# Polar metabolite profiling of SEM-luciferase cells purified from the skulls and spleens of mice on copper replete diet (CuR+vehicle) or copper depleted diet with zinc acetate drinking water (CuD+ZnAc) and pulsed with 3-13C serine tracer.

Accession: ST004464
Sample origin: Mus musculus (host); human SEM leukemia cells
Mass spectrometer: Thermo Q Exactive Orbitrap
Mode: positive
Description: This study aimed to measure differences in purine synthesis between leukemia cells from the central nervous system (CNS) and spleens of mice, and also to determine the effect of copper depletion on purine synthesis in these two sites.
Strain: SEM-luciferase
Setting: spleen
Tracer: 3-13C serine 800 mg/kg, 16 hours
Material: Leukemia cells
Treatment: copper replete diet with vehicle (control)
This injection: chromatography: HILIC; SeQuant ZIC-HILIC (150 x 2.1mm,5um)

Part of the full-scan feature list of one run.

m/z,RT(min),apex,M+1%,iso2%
221.107,2.78,4.1e7,-,-
112.086,2.78,2.0e6,-,-
123.055,2.82,2.1e7,6,-
102.054,2.82,1.4e6,-,-
473.980,2.88,4.1e6,-,-
878.849,2.88,3.5e6,41,31
160.132,2.88,1.5e6,-,-
873.893,2.90,4.5e6,37,35
466.878,2.91,6.7e6,16,19
482.876,2.91,2.2e6,17,14
450.907,2.93,2.9e7,17,12
477.921,2.93,8.4e6,20,17
124.086,2.93,4.2e6,-,-
846.876,2.93,3.6e6,31,25
445.952,2.95,1.8e8,17,12
202.179,2.95,1.7e6,14,-
232.150,2.97,6.3e7,12,1
410.918,2.97,2.8e6,15,14
185.091,3.03,1.0e7,9,-
74.096,3.03,4.6e6,-,-
841.920,3.07,1.6e6,41,-
257.071,3.11,5.2e6,-,-
649.431,3.11,2.3e6,16,-
73.076,3.16,3.4e6,-,-
255.037,3.16,2.6e6,-,-
112.086,3.16,2.5e6,-,-
225.066,3.16,2.3e6,-,-
101.070,3.16,1.6e6,-,-
97.076,3.16,1.5e6,-,-
137.082,3.16,1.4e6,-,-
647.424,3.18,1.9e7,44,-
113.070,3.26,3.0e6,5,-
268.096,3.28,1.7e6,16,-
124.086,3.32,1.0e7,-,-
124.086,3.43,2.9e6,-,-
220.115,3.45,1.4e7,11,-
218.135,3.47,1.1e7,10,-
180.086,3.47,2.4e6,-,-
130.158,3.53,7.8e6,-,-
241.150,3.53,1.6e6,-,-
129.104,3.58,3.3e6,-,-
143.081,3.60,1.5e6,-,-
255.037,3.62,2.8e6,11,-
378.950,3.62,2.2e6,-,-
112.086,3.62,1.5e6,-,-
136.061,3.66,3.6e6,12,-
117.085,3.72,4.0e6,-,-
124.086,3.72,1.4e6,-,-
130.158,3.76,8.3e6,-,-
129.104,3.76,7.2e6,-,-
120.080,3.78,4.7e7,-,-
118.065,3.78,1.4e6,12,-
166.086,3.79,7.2e7,10,-
117.085,3.79,6.0e6,4,-
255.037,3.79,2.5e6,-,-
176.113,3.81,1.7e7,-,-
114.066,3.81,4.7e6,7,-
175.109,3.81,1.6e6,-,-
172.106,3.83,1.9e6,-,-
289.046,3.85,1.7e7,12,2
121.084,3.85,4.3e6,-,-
74.096,3.85,3.3e6,-,-
812.947,3.85,1.9e6,35,-
129.104,3.91,7.1e6,-,-
130.158,3.97,9.3e6,-,-
338.327,3.99,7.7e6,23,3
74.096,3.99,2.7e6,-,-
124.086,4.00,1.4e6,-,-
137.045,4.12,1.8e6,-,-
86.096,4.16,6.1e6,-,-
130.158,4.18,9.8e6,-,-
137.045,4.22,3.7e6,-,-
86.096,4.23,9.2e6,-,-
413.983,4.25,1.5e8,16,8
809.947,4.25,2.7e7,35,23
144.982,4.39,2.5e6,6,46
149.023,4.43,2.6e6,-,-
132.101,4.44,6.1e7,7,-
86.096,4.44,1.4e7,-,-
301.037,4.44,8.8e6,11,5
148.060,4.44,2.9e6,-,-
201.052,4.44,2.6e6,-,-
434.910,4.44,1.5e6,-,-
204.121,4.48,2.3e8,10,1
814.902,4.48,1.4e7,38,25
130.158,4.48,1.3e7,-,-
418.939,4.48,9.5e6,17,9
337.017,4.48,1.6e6,14,10
162.075,4.52,3.3e6,8,-
74.096,4.52,3.1e6,-,-
124.086,4.56,9.5e6,-,-
118.081,4.58,2.0e6,10,-
139.118,4.60,1.6e7,-,-
130.158,4.60,1.2e7,-,-
74.096,4.60,3.3e6,-,-
92.110,4.60,3.2e6,-,-
248.143,4.62,4.4e6,17,-
137.045,4.62,2.7e6,-,-
124.086,4.65,3.0e6,-,-
118.081,4.69,3.5e6,-,-
